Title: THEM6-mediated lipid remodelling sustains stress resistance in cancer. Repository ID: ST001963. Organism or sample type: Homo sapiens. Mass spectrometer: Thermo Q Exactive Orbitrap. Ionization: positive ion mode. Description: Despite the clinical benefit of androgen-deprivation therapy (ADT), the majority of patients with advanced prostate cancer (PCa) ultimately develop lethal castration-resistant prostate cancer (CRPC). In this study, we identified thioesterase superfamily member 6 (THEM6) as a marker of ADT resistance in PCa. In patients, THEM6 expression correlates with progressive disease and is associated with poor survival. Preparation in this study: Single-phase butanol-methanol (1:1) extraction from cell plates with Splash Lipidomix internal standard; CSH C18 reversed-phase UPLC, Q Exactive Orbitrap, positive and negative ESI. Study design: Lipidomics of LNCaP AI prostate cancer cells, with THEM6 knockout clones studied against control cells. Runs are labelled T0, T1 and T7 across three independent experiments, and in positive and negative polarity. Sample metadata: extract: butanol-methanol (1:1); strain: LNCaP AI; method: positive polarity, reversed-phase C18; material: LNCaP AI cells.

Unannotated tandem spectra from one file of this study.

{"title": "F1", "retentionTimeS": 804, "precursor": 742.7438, "peak_list": [[62.0261,7],[114.9320,11],[398.7950,9],[426.8310,12],[461.4402,11],[501.0886,10],[510.7643,44],[528.7773,100],[546.7911,67],[649.8060,10]]}

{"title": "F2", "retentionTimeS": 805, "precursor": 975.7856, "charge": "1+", "peak_list": [[76.0292,6],[154.1672,5],[229.8672,5],[346.2725,5],[513.0526,5],[724.1059,7],[875.3910,6],[975.7844,100]]}

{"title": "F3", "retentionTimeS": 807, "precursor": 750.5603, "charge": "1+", "peak_list": [[88.1122,100]]}

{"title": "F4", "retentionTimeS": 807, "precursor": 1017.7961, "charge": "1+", "peak_list": [[79.9556,4],[218.7486,6],[298.3741,6],[761.5570,8],[1017.7954,100]]}

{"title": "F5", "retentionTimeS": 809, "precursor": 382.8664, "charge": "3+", "peak_list": [[142.9481,8],[164.9302,70],[244.8964,6],[262.9069,18],[266.8784,42],[284.8890,100],[346.8456,5],[364.8556,6]]}

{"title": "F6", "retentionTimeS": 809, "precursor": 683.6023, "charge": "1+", "peak_list": [[55.0183,22],[89.0056,21],[115.0215,17],[143.0163,100],[161.0268,9]]}

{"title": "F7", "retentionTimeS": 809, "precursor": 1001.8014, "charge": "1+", "peak_list": [[87.0140,4],[119.8418,4],[175.7864,3],[883.0298,4],[968.7136,4],[1001.7999,100]]}

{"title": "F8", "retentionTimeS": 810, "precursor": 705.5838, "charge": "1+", "peak_list": [[51.9949,1],[59.0495,1],[93.0655,1],[531.7443,1],[705.5831,100]]}

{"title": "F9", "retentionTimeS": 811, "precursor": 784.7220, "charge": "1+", "peak_list": [[85.1012,4],[102.1279,100],[494.2995,3]]}

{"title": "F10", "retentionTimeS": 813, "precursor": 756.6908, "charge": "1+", "peak_list": [[52.9523,5],[74.0965,100],[81.8750,6],[159.9019,7],[329.6819,8],[416.3955,7],[490.8811,8]]}

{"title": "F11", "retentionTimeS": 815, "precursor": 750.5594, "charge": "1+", "peak_list": [[88.1122,100]]}

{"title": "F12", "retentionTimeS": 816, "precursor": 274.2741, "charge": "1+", "peak_list": [[91.3669,1],[274.2742,100]]}

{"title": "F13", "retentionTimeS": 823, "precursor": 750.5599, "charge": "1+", "peak_list": [[88.1122,100]]}

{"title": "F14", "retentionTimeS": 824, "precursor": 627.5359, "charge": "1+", "peak_list": [[67.0544,14],[81.0700,20],[104.8496,16],[121.1016,14],[135.0226,15],[627.5310,100]]}

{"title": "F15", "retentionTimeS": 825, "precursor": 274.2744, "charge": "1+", "peak_list": [[54.0360,1],[69.0574,1],[155.0404,1],[184.7884,1],[240.0814,1],[256.2617,1],[274.2741,100]]}

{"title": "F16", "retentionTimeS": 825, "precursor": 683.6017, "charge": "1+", "peak_list": [[55.0182,31],[71.0843,5],[89.0057,27],[115.0214,31],[143.0163,100],[161.0261,7],[300.7773,6],[596.2121,6]]}

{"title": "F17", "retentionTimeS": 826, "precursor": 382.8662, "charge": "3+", "peak_list": [[142.9481,10],[164.9301,71],[244.8961,8],[262.9070,18],[266.8783,44],[284.8890,100],[346.8450,5],[364.8550,5]]}

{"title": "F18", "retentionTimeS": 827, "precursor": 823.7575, "peak_list": [[58.6731,78],[120.7633,94],[160.2450,100],[218.2043,88],[295.5044,90],[338.8787,92]]}

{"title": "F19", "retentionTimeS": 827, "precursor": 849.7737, "peak_list": [[61.4619,46],[78.1637,48],[81.7193,43],[91.3667,100],[118.2487,54],[167.0997,47],[184.6660,50],[284.3875,59],[577.5030,67],[705.5491,68]]}

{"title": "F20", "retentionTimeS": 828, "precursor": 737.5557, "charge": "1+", "peak_list": [[61.0653,4],[97.9131,4],[115.9774,4],[239.8096,3],[368.0330,5],[541.2643,5],[737.5549,100]]}

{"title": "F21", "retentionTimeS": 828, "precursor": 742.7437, "peak_list": [[54.0385,9],[59.0494,13],[475.9207,11],[510.7650,48],[528.7787,100],[546.7884,78]]}

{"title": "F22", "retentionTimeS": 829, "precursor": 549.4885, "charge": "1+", "peak_list": [[57.0701,11],[69.0700,14],[75.0092,12],[81.0704,13],[95.0855,28],[97.9896,11],[102.9328,13],[167.0711,11],[201.1576,13],[219.1279,14],[321.6929,13],[410.3671,14],[428.7137,14],[481.2110,14],[549.4938,100]]}

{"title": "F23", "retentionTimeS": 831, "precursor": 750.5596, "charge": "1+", "peak_list": [[88.1122,100]]}

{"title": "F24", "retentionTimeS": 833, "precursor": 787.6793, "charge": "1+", "peak_list": [[75.0443,7],[156.8885,7],[184.0739,14],[726.3830,9],[753.0090,9],[787.6800,100]]}

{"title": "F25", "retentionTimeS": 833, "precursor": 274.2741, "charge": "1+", "peak_list": [[238.8084,1],[274.2742,100]]}

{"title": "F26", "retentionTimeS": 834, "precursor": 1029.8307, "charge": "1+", "peak_list": [[82.0583,5],[101.0783,6],[234.2971,7],[399.2765,6],[970.7891,8],[1029.8328,100]]}

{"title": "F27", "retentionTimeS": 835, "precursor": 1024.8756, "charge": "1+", "peak_list": [[187.8497,15],[252.7916,11],[313.2747,100],[467.3341,11],[537.5244,27],[563.5450,12],[809.6318,13]]}

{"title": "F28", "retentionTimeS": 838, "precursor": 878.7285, "peak_list": [[88.1122,100],[515.0344,3],[577.6978,3],[878.7325,24]]}

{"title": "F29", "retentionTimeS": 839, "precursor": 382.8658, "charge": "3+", "peak_list": [[142.9485,10],[164.9301,67],[244.8961,8],[262.9072,20],[266.8783,42],[284.8889,100],[364.8548,8]]}

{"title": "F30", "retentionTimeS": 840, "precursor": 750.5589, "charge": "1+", "peak_list": [[88.1122,100]]}
